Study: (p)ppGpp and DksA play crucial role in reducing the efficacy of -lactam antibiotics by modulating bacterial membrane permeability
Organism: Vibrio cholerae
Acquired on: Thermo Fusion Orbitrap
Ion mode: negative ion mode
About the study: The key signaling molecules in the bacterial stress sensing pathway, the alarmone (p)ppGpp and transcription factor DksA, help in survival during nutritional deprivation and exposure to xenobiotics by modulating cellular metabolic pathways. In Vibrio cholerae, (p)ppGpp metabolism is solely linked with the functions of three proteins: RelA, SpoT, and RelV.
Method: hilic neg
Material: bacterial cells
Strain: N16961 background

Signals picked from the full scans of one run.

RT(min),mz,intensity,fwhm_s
1.62,410.6241,3.4e4,9
1.62,554.4948,3.4e4,9
1.62,404.6324,3.3e4,7
1.62,392.6528,3.0e4,7
1.62,390.6555,2.8e4,9
1.62,466.5854,2.7e4,9
1.62,630.4248,2.5e4,9
1.62,262.7588,2.5e4,9
1.62,240.7932,2.4e4,9
1.62,486.5541,2.2e4,9
1.62,560.4867,2.2e4,9
1.62,704.3574,2.1e4,9
1.62,478.5650,2.0e4,11
1.62,706.3546,1.9e4,11
1.62,155.9110,1.9e4,7
1.62,87.0450,1.8e4,34
1.62,320.7175,1.8e4,9
1.62,708.3515,1.8e4,9
1.62,538.5210,1.8e4,9
1.62,244.7876,1.7e4,9
1.62,192.0336,1.4e4,14
1.62,394.6501,1.4e4,9
1.62,338.6888,1.4e4,14
1.62,412.6215,1.3e4,7
1.62,124.0515,1.3e4,9
1.62,160.8436,1.2e4,23
1.62,702.3600,1.2e4,9
1.62,158.8466,1.2e4,18
1.62,618.4453,1.2e4,9
1.62,118.9268,1.2e4,20
1.62,552.4979,1.1e4,9
1.62,634.4191,1.1e4,12
1.62,388.6583,1.1e4,7
1.62,782.2842,9.7e3,7
1.62,300.7490,9.2e3,14
1.62,766.3105,8.8e3,11
1.62,780.2871,8.4e3,12
1.62,336.0520,8.4e3,21
1.62,470.5799,7.7e3,11
1.62,213.1861,6.4e3,27
